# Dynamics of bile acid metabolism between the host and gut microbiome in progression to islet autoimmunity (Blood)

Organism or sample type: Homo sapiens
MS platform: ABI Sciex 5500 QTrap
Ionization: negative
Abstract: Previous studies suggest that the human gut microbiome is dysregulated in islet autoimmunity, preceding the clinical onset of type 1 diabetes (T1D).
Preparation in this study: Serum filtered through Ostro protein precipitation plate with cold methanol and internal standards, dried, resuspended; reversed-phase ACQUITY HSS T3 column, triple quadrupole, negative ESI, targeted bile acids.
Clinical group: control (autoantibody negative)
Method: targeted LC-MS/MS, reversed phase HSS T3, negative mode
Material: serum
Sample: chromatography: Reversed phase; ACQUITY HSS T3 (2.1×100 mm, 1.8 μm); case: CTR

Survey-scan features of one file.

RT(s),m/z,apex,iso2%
404,74.012,1.9e3,-
423,74.012,8.7e4,-
423,74.011,8.6e4,-
434,80.005,8.7e1,-
450,74.003,2.6e3,-
458,74.003,6.7e5,-
464,387.201,2.3e2,-
467,387.201,1.1e3,-
468,80.005,1.6e2,-
484,371.200,1.0e2,-
489,387.201,5.7e1,-
500,123.100,3.0e2,-
508,74.004,4.5e2,-
510,371.200,1.2e2,-
518,74.004,1.7e2,-
524,123.100,8.9e1,-
527,371.200,8.7e1,-
533,371.200,1.0e2,-
534,375.300,6.8e1,-
534,74.005,1.1e2,-
547,375.301,4.1e1,-
549,74.004,3.5e2,-
550,74.005,4.5e2,-
552,124.002,2.6e2,-
556,389.200,2.6e2,-
558,375.301,5.4e1,-
569,74.005,1.1e2,-
576,389.200,4.5e2,-
578,391.304,1.3e5,-
582,124.002,8.8e1,-
593,124.002,1.4e2,-
604,389.200,1.2e2,-
614,395.300,1.6e5,-
616,391.300,4.1e4,-
616,391.304,3.6e4,-
617,391.305,4.1e4,-
628,395.300,3.4e4,-
628,347.100,1.2e2,-
630,74.002,2.6e2,-
633,347.100,1.9e2,-
643,347.100,1.1e4,-
644,343.200,7.2e3,-
655,74.002,1.7e6,-
656,343.200,2.0e2,-
690,391.306,2.8e4,-
690,391.307,2.7e4,-
690,391.308,2.6e4,-
692,389.300,6.7e3,-
826,395.301,6.9e4,-
828,391.301,1.4e4,-
853,395.302,8.4e4,-
855,395.301,1.4e5,-
1041,379.300,1.9e5,-
1053,375.300,1.3e4,-
1067,375.300,1.4e4,-
